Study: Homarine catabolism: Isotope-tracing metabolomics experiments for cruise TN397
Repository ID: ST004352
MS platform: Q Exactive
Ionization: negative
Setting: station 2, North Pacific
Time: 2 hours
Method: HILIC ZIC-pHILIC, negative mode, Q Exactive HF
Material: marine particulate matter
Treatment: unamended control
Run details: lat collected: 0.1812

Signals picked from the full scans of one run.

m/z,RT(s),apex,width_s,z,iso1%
213.0888,371,1.7e5,4,-,-
151.0504,371,1.6e5,6,-,-
99.0553,371,1.6e5,7,-,-
110.0236,371,1.6e5,5,-,-
191.0570,371,1.6e5,9,-,-
176.0823,371,1.5e5,5,-,-
117.0447,371,1.5e5,4,-,-
155.0355,371,1.5e5,5,-,-
138.0299,371,1.5e5,13,-,-
150.0300,371,1.5e5,5,-,-
188.0934,371,1.4e5,5,-,-
239.1055,371,1.4e5,5,-,-
125.0710,371,1.4e5,4,-,-
228.0888,371,1.3e5,5,-,-
230.1046,371,1.3e5,7,-,-
146.0462,371,1.3e5,5,-,-
211.0733,371,1.3e5,5,-,-
85.0395,371,1.2e5,5,-,-
119.0352,371,1.2e5,7,-,-
143.0353,371,1.2e5,7,-,-
203.0933,371,1.2e5,5,-,-
101.0345,371,1.2e5,4,-,-
165.0409,371,1.1e5,7,-,-
229.0843,371,9.7e4,4,-,-
182.0467,371,8.8e4,10,-,-
100.0029,371,8.4e4,40,-,-
112.0141,371,8.1e4,36,-,-
116.0342,371,7.9e4,6,-,-
78.9657,371,5.5e4,33,-,-
114.0549,371,5.5e4,26,-,-
103.0291,371,5.5e4,5,-,-
85.0031,371,5.4e4,16,-,-
214.0804,373,9.0e4,13,-,-
165.0187,375,4.0e4,7,-,-
115.0138,376,4.5e4,18,-,-
172.0066,378,1.9e5,14,-,-
221.1545,378,6.8e4,23,-,-
61.0270,378,5.5e4,12,-,-
119.0478,378,4.1e4,5,-,-
202.0730,379,1.9e5,6,-,-
123.0666,379,1.9e5,6,-,-
107.0369,379,1.9e5,10,-,-
135.0553,379,1.6e5,9,-,-
120.0192,379,1.6e5,7,-,-
127.0502,379,1.6e5,6,-,-
151.0616,379,1.6e5,5,-,-
112.0506,379,1.5e5,5,-,-
137.0459,379,1.4e5,16,-,-
191.0932,379,1.3e5,8,-,-
166.0616,379,1.1e5,8,-,-
150.0299,379,8.3e4,6,-,-
187.0731,379,7.6e4,21,-,-
125.0710,379,7.0e4,5,-,-
176.0571,379,6.3e4,16,-,-
149.0541,379,5.7e4,8,-,-
110.0712,379,5.6e4,8,-,-
134.0543,379,5.3e4,19,-,-
124.0384,379,4.8e4,27,-,-
200.0573,379,4.5e4,12,-,-
161.0824,380,2.8e5,6,-,-
89.0133,380,2.8e5,12,-,-
146.0350,380,1.8e5,6,-,-
92.0323,380,1.7e5,7,-,-
185.0826,380,1.5e5,5,-,-
117.0195,380,1.4e5,5,-,-
188.0571,380,1.3e5,7,-,-
156.0558,380,1.2e5,8,-,-
142.0401,380,1.1e5,11,-,-
115.0290,380,1.1e5,8,-,-
169.0512,380,1.1e5,19,-,-
119.0353,380,1.0e5,6,-,-
93.0276,380,8.0e4,23,-,-
196.0623,380,7.7e4,17,-,-
68.0242,380,7.5e4,37,-,-
211.0733,380,6.6e4,8,-,-
248.7665,380,6.1e4,23,-,-
189.0887,380,6.1e4,12,-,-
108.0322,380,5.5e4,11,-,-
172.0702,380,4.4e4,11,-,-
182.0465,380,4.2e4,7,-,-
129.0547,382,5.7e4,13,-,-
125.8989,382,5.0e4,10,-,-
237.0891,382,4.5e4,5,-,-
88.0473,383,4.8e4,16,-,-
222.9698,384,4.7e4,16,-,-
96.0443,385,5.7e4,13,-,-
159.0767,385,4.5e4,10,-,-
97.0032,388,4.7e4,7,-,-
76.9868,389,4.3e5,5,-,-
111.0189,389,2.9e5,35,-,-
76.0028,389,1.0e5,4,-,-
165.0185,389,4.7e4,8,-,-
61.0022,390,1.1e5,5,-,-
154.9465,390,5.6e4,12,-,-
199.0734,390,5.2e4,10,-,-
176.0822,390,6.8e4,8,-,-
80.0106,391,4.1e4,16,-,-
160.0619,392,2.3e5,5,-,-
178.0615,392,1.2e5,5,-,-
205.0727,392,9.8e4,5,-,-
218.1045,392,7.1e4,9,-,-
108.0446,392,6.5e4,7,-,-
191.0568,392,5.9e4,6,-,-
141.0295,392,5.8e4,18,-,-
119.0478,392,4.2e4,10,-,-
306.0580,393,6.2e4,8,-,-
146.0544,394,6.6e4,7,-,-
93.0195,394,5.0e4,14,-,-
122.0237,394,5.0e4,32,-,-
243.0622,395,1.7e5,21,-,-
140.9851,395,7.5e4,34,-,-
369.0612,396,1.5e5,12,-,-
226.9445,397,5.1e4,29,-,-
79.9561,398,4.5e5,7,-,-
125.9897,398,2.2e5,7,-,-
250.9899,398,1.5e5,5,-,-
61.0361,398,9.8e4,34,-,-
61.0270,398,9.6e4,13,-,-
272.9721,398,8.7e4,5,-,-
336.3271,398,4.1e4,6,-,-
106.9797,399,3.7e5,5,-,-
159.0291,399,3.0e5,11,-,-
122.9746,399,1.3e5,9,-,-
336.0797,399,1.1e5,8,-,-
77.9684,399,6.8e4,28,-,-
129.0183,401,5.3e4,19,-,-
141.0185,401,4.6e4,5,-,-
228.0696,402,4.7e4,17,-,-
61.0031,403,9.0e4,16,-,-
150.0164,403,7.8e4,16,-,-
134.0588,403,6.4e4,19,-,-
84.0443,403,6.0e4,12,-,-
93.0276,403,5.0e4,9,-,-
339.1231,404,6.3e4,12,-,-
174.0665,405,5.5e4,15,-,-
103.0389,406,5.2e4,6,-,-
68.0242,407,6.4e4,6,-,-
302.0008,407,5.7e4,13,-,-
248.7661,407,5.6e4,11,-,-
201.0887,407,5.4e4,6,-,-
211.9121,407,4.9e4,8,-,-
94.9307,407,4.6e4,7,-,-
109.0049,408,9.4e4,24,-,-
61.2216,408,5.4e4,6,-,-
123.0302,408,4.3e4,8,-,-
178.0614,408,4.2e4,10,-,-
134.0458,408,4.2e4,9,-,-
61.0174,409,4.3e5,10,-,-
139.0615,409,4.7e4,5,-,-
148.0429,410,7.5e4,25,-,-
117.0447,410,5.8e4,13,-,-
336.3275,410,5.0e4,7,-,-
144.0292,411,4.0e4,8,-,-
78.9656,412,6.2e4,19,-,-
73.0157,412,8.8e4,11,-,-
196.0624,412,5.3e4,7,-,-
105.9824,412,4.5e4,6,-,-
61.0024,413,1.1e5,7,-,-
215.0094,413,5.5e4,6,-,-
139.0156,414,4.6e5,26,-,-
61.0269,416,9.2e4,37,-,-
98.0236,419,5.1e5,4,-,-
133.0397,419,5.0e5,4,-,-
112.0398,419,5.0e5,6,-,-
135.0553,419,4.9e5,4,-,-
94.0399,419,4.9e5,4,-,-
67.0289,419,4.8e5,4,-,-
161.0824,419,4.8e5,4,-,-
179.0568,419,4.7e5,5,-,-
198.0780,419,4.6e5,4,-,-
151.0616,419,4.3e5,4,-,-
117.0196,419,4.3e5,4,-,-
158.0464,419,4.1e5,5,-,-
216.0888,419,4.0e5,6,-,-
125.0346,419,3.9e5,6,-,-
174.0777,419,3.8e5,5,-,-
184.0623,419,3.7e5,4,-,-
112.0505,419,3.7e5,5,-,-
190.0728,419,3.7e5,5,-,-
116.0243,419,3.7e5,6,-,-
162.0777,419,3.5e5,5,-,-
94.0035,419,3.5e5,5,-,-
164.0821,419,3.5e5,5,-,-
119.0478,419,3.4e5,8,-,-
158.0716,419,3.4e5,6,-,-
187.0619,419,3.3e5,4,-,-
164.0457,419,3.2e5,4,-,-
113.0345,419,3.1e5,4,-,-
140.0456,419,3.1e5,5,-,-
137.0346,419,3.1e5,4,-,-
176.0823,419,3.1e5,5,-,-
201.0777,419,3.0e5,7,-,-
185.0827,419,3.0e5,4,-,-
188.0572,419,3.0e5,6,-,-
146.0351,419,3.0e5,4,-,-
191.0933,419,3.0e5,6,-,-
178.0727,419,3.0e5,8,-,-
160.0508,419,3.0e5,4,-,-
173.0461,419,3.0e5,4,-,-
151.0505,419,2.9e5,4,-,-
